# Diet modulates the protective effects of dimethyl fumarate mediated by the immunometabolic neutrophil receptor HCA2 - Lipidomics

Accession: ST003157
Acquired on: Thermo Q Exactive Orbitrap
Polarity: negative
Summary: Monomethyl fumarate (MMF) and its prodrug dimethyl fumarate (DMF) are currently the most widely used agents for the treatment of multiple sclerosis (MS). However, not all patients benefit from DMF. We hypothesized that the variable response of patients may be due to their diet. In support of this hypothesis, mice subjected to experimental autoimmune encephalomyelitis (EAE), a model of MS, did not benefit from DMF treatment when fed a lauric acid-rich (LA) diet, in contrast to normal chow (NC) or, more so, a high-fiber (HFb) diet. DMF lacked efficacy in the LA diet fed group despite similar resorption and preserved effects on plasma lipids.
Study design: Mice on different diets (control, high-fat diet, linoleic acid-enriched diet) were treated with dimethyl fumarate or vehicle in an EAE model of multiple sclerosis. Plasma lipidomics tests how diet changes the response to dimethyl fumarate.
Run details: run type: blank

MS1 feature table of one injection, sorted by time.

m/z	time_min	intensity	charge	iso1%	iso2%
1039.816	28.85	2.8e4	-	-	-
1038.815	28.85	2.6e4	-	-	-
1095.818	28.85	2.5e4	-	-	-
1389.206	28.85	2.5e4	-	-	-
723.434	28.85	2.5e4	-	-	-
1296.088	28.85	2.4e4	-	-	-
1366.980	28.85	2.3e4	-	-	-
718.445	28.85	1.8e4	-	-	-
668.366	28.88	6.4e4	-	-	-
1305.111	28.88	3.6e4	1	69	-
778.494	28.88	3.3e4	-	-	-
1194.995	28.88	3.1e4	-	-	-
900.649	28.88	2.9e4	-	-	-
707.824	28.88	2.8e4	-	-	-
756.505	28.88	2.6e4	-	-	-
701.445	28.88	2.2e4	-	-	-
751.465	28.88	2.1e4	-	-	-
812.603	28.88	1.7e4	-	-	-
1182.721	28.90	3.6e4	-	-	-
1334.149	28.90	2.8e4	-	-	-
780.492	28.90	2.6e4	-	-	-
1109.897	28.90	2.4e4	-	-	-
1126.759	28.90	2.3e4	-	-	-
801.862	28.90	2.2e4	-	-	-
688.741	28.90	2.2e4	-	-	-
855.835	28.90	2.1e4	-	-	-
672.861	28.90	2.1e4	-	-	-
916.630	28.90	2.0e4	-	-	-
902.897	28.90	1.8e4	-	-	-
780.878	28.92	2.2e4	-	-	-
725.853	28.97	1.8e4	-	-	-
634.889	28.99	4.3e4	-	-	-
933.826	28.99	3.0e4	-	-	-
569.854	28.99	2.0e4	-	-	-
380.922	28.99	1.9e4	-	-	-
1110.798	28.99	1.8e4	-	-	-
788.813	29.01	2.1e4	-	-	-
500.853	29.01	2.0e4	-	-	-
379.157	29.01	1.7e4	-	-	-
770.864	29.04	3.0e4	-	-	-
1128.748	29.04	2.5e4	-	-	-
498.914	29.04	2.2e4	-	-	-
1106.801	29.04	2.1e4	-	-	-
639.858	29.04	2.1e4	-	-	-
600.855	29.04	2.0e4	-	-	-
1003.787	29.04	1.8e4	-	-	-
566.901	29.06	3.6e4	-	-	-
896.755	29.06	2.6e4	-	-	-
685.866	29.06	2.4e4	-	-	-
528.816	29.06	2.0e4	-	-	-
974.825	29.06	2.0e4	-	-	-
760.780	29.06	1.9e4	-	-	-
1138.784	29.08	2.5e4	-	-	-
1462.703	29.08	2.2e4	-	-	-
492.916	29.08	2.2e4	-	-	-
595.423	29.08	1.9e4	-	-	-
848.866	29.11	2.5e4	-	-	-
1270.770	29.11	2.3e4	-	-	-
772.884	29.13	2.4e4	-	-	-
856.800	29.13	2.1e4	-	-	-
906.068	29.13	2.0e4	-	-	-
799.823	29.15	2.4e4	-	-	-
1003.833	29.17	3.5e4	-	-	-
908.860	29.17	3.0e4	-	-	-
1059.797	29.17	2.6e4	-	-	-
1055.786	29.17	2.6e4	-	-	-
922.794	29.17	2.4e4	-	-	-
1268.056	29.17	2.4e4	-	-	-
1554.739	29.17	1.9e4	-	-	-
497.168	29.17	1.9e4	-	-	-
519.150	29.17	1.8e4	-	-	-
821.842	29.19	2.9e4	-	-	-
827.586	29.19	2.9e4	-	-	-
992.776	29.19	2.9e4	-	-	-
1030.819	29.19	2.7e4	-	-	-
1128.898	29.19	2.6e4	-	-	-
1039.818	29.19	2.3e4	-	-	-
1333.143	29.19	2.3e4	-	-	-
1362.178	29.19	2.2e4	-	-	-
311.202	29.19	1.9e4	-	-	-
599.881	29.19	1.8e4	-	-	-
828.850	29.22	4.3e4	-	-	-
970.827	29.22	3.3e4	-	-	-
581.871	29.22	2.8e4	-	-	-
788.813	29.22	2.6e4	-	-	-
1215.805	29.22	2.2e4	-	-	-
806.526	29.22	2.2e4	-	-	-
1058.771	29.22	2.2e4	-	-	-
873.619	29.22	2.0e4	-	-	-
928.680	29.22	2.0e4	-	-	-
662.382	29.22	2.0e4	-	-	-
1069.801	29.22	1.9e4	-	-	-
840.636	29.22	1.9e4	-	-	-
521.894	29.22	1.8e4	-	-	-
1150.798	29.24	3.5e4	-	-	-
987.798	29.24	3.3e4	-	-	-
888.599	29.24	3.1e4	-	-	-
1666.961	29.24	3.0e4	-	-	-
604.919	29.24	2.7e4	-	-	-
1965.937	29.24	2.7e4	-	-	-
1163.804	29.24	2.5e4	-	-	-
1269.773	29.24	2.4e4	-	-	-
891.723	29.24	2.3e4	-	-	-
1205.776	29.24	2.3e4	-	-	-
469.782	29.24	2.2e4	-	-	-
697.400	29.24	2.1e4	-	-	-
1202.783	29.24	2.1e4	-	-	-
855.618	29.24	2.0e4	-	-	-
640.335	29.26	4.9e4	-	-	-
1156.927	29.26	2.8e4	-	-	-
690.413	29.26	2.8e4	-	-	-
991.812	29.26	2.3e4	-	-	-
1196.740	29.26	2.2e4	-	-	-
960.800	29.26	2.2e4	-	-	-
976.848	29.26	2.2e4	-	-	-
430.067	29.26	2.2e4	-	-	-
1098.805	29.26	2.1e4	-	-	-
650.777	29.26	1.9e4	-	-	-
571.870	29.26	1.7e4	-	-	-
1251.054	29.28	1.9e4	-	-	-
1408.218	29.28	1.9e4	-	-	-
1201.788	29.30	2.9e4	-	-	-
1476.721	29.30	2.7e4	-	-	-
869.850	29.30	2.4e4	-	-	-
1296.087	29.30	2.3e4	-	-	-
987.069	29.30	2.1e4	-	-	-
821.499	29.30	1.9e4	-	-	-
492.916	29.33	2.6e4	-	-	-
971.832	29.33	2.5e4	-	-	-
1112.740	29.33	2.2e4	-	-	-
1194.747	29.35	2.7e4	-	-	-
674.887	29.35	2.3e4	-	-	-
1099.870	29.35	2.2e4	-	-	-
1042.807	29.35	2.1e4	-	-	-
760.779	29.35	1.8e4	-	-	-
925.819	29.37	2.8e4	-	-	-
783.105	29.37	2.5e4	-	-	-
502.781	29.37	1.9e4	-	-	-
741.732	29.37	1.8e4	-	-	-
634.889	29.39	3.4e4	-	-	-
380.922	29.39	2.3e4	-	-	-
1223.026	29.39	2.3e4	-	-	-
688.742	29.39	2.2e4	-	-	-
624.426	29.39	2.0e4	-	-	-
1260.741	29.42	2.2e4	-	-	-
956.710	29.42	2.0e4	-	-	-
812.604	29.42	1.9e4	-	-	-
1266.986	29.42	1.9e4	-	-	-
856.800	29.42	1.8e4	-	-	-
1766.954	29.44	2.8e4	-	-	-
1540.722	29.44	2.4e4	-	-	-
497.168	29.44	1.9e4	-	-	-
896.838	29.47	2.5e4	-	-	-
707.823	29.47	2.3e4	-	-	-
867.812	29.47	2.2e4	-	-	-
507.876	29.47	2.2e4	-	-	-
720.827	29.47	1.9e4	-	-	-
725.852	29.49	2.4e4	-	-	-
787.847	29.51	3.9e4	-	-	-
1408.733	29.51	2.8e4	-	-	-
595.860	29.51	2.4e4	-	-	-
756.505	29.51	2.3e4	-	-	-
1098.866	29.51	2.1e4	-	-	-
595.423	29.51	1.8e4	-	-	-
1114.734	29.55	3.9e4	-	-	-
1192.754	29.55	2.8e4	-	-	-
1202.783	29.55	2.5e4	-	-	-
740.894	29.55	2.2e4	-	-	-
780.878	29.55	2.1e4	-	-	-
784.536	29.55	2.0e4	-	-	-
283.264	29.55	1.9e4	-	-	-
668.842	29.55	1.8e4	-	-	-
1001.814	29.58	2.8e4	-	-	-
1296.804	29.58	2.5e4	-	-	-
1135.795	29.58	2.2e4	-	-	-
1025.804	29.58	2.1e4	-	-	-
889.602	29.58	1.9e4	-	-	-
797.851	29.58	1.9e4	-	-	-
851.823	29.60	3.2e4	-	-	-
1418.238	29.60	3.1e4	-	-	-
735.461	29.60	2.8e4	-	-	-
729.512	29.60	2.6e4	-	-	-
1112.740	29.60	2.2e4	-	-	-
855.617	29.60	2.0e4	-	-	-
984.841	29.60	2.0e4	-	-	-
757.544	29.60	2.0e4	-	-	-
528.816	29.60	1.9e4	-	-	-
701.776	29.60	1.8e4	-	-	-
750.462	29.62	4.5e4	1	47	68
1278.083	29.62	3.4e4	-	-	-
1030.819	29.62	2.9e4	-	-	-
896.837	29.62	2.5e4	-	-	-
855.835	29.64	2.9e4	-	-	-
1182.722	29.64	2.7e4	-	-	-
1156.929	29.64	2.5e4	-	-	-
1042.808	29.64	2.5e4	-	-	-
1295.085	29.64	2.5e4	-	-	-
1334.146	29.64	2.3e4	-	-	-
1274.757	29.64	2.2e4	-	-	-
1269.054	29.64	2.2e4	-	-	-
